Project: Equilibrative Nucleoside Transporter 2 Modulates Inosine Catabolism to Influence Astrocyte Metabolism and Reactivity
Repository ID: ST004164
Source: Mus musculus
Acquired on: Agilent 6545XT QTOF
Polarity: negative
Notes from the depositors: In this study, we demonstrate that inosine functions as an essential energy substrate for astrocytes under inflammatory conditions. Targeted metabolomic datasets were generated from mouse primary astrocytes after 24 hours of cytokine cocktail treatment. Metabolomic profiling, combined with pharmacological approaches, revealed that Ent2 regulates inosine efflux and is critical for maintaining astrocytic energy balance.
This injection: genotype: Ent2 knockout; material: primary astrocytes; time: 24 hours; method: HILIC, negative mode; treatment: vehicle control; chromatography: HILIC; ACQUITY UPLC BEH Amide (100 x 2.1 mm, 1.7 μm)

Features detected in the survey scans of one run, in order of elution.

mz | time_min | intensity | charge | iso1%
344.0 | 12.37 | 2.7e2 | - | -
478.4 | 12.37 | 2.7e2 | - | -
617.1 | 12.38 | 3.3e2 | - | -
516.6 | 12.39 | 3.6e2 | - | -
477.4 | 12.46 | 3.3e2 | - | -
608.1 | 12.46 | 2.4e2 | - | -
208.0 | 12.52 | 2.8e2 | - | -
508.1 | 12.60 | 3.9e2 | - | -
517.1 | 12.65 | 2.8e2 | - | -
477.4 | 12.66 | 3.2e2 | - | -
80.9 | 12.74 | 3.0e2 | - | -
477.4 | 12.75 | 2.8e2 | - | -
478.4 | 12.76 | 3.2e2 | - | -
69.0 | 12.83 | 3.1e2 | - | -
484.1 | 12.86 | 2.9e2 | - | -
99.0 | 12.93 | 3.8e2 | - | -
484.1 | 13.02 | 3.4e2 | - | -
136.9 | 13.03 | 3.7e2 | - | -
113.0 | 13.06 | 2.6e2 | - | -
99.0 | 13.07 | 3.6e2 | - | -
283.3 | 13.11 | 2.7e2 | - | -
416.1 | 13.12 | 3.4e2 | - | -
484.1 | 13.17 | 3.3e2 | - | -
231.0 | 13.26 | 2.5e2 | - | -
69.0 | 13.34 | 3.1e2 | - | -
181.0 | 13.47 | 2.5e2 | - | -
477.7 | 13.48 | 2.8e2 | - | -
231.0 | 13.54 | 3.3e2 | - | -
283.3 | 13.76 | 2.6e2 | - | -
417.1 | 13.84 | 2.8e2 | - | -
157.0 | 13.87 | 2.7e2 | - | -
231.0 | 13.96 | 3.8e2 | - | -
69.0 | 14.08 | 3.2e2 | - | -
283.3 | 14.21 | 3.0e2 | - | -
231.0 | 14.23 | 3.2e2 | - | -
69.0 | 14.23 | 2.9e2 | - | -
283.3 | 14.29 | 2.5e2 | - | -
69.0 | 14.38 | 3.3e2 | - | -
131.0 | 14.51 | 3.5e2 | - | -
283.3 | 14.55 | 2.8e2 | - | -
197.0 | 14.76 | 3.7e2 | - | -
69.0 | 14.90 | 3.4e2 | - | -
131.0 | 14.91 | 3.1e2 | - | -
231.0 | 14.96 | 2.6e2 | - | -
69.0 | 15.12 | 3.8e2 | - | -
131.0 | 15.22 | 3.4e2 | - | -
131.0 | 15.41 | 2.6e2 | - | -
283.3 | 15.61 | 2.4e2 | - | -
131.0 | 15.65 | 3.0e2 | - | -
117.0 | 15.86 | 3.0e2 | - | -
87.0 | 15.88 | 2.8e2 | - | -
69.0 | 15.94 | 3.3e2 | - | -
131.0 | 15.95 | 3.0e2 | - | -
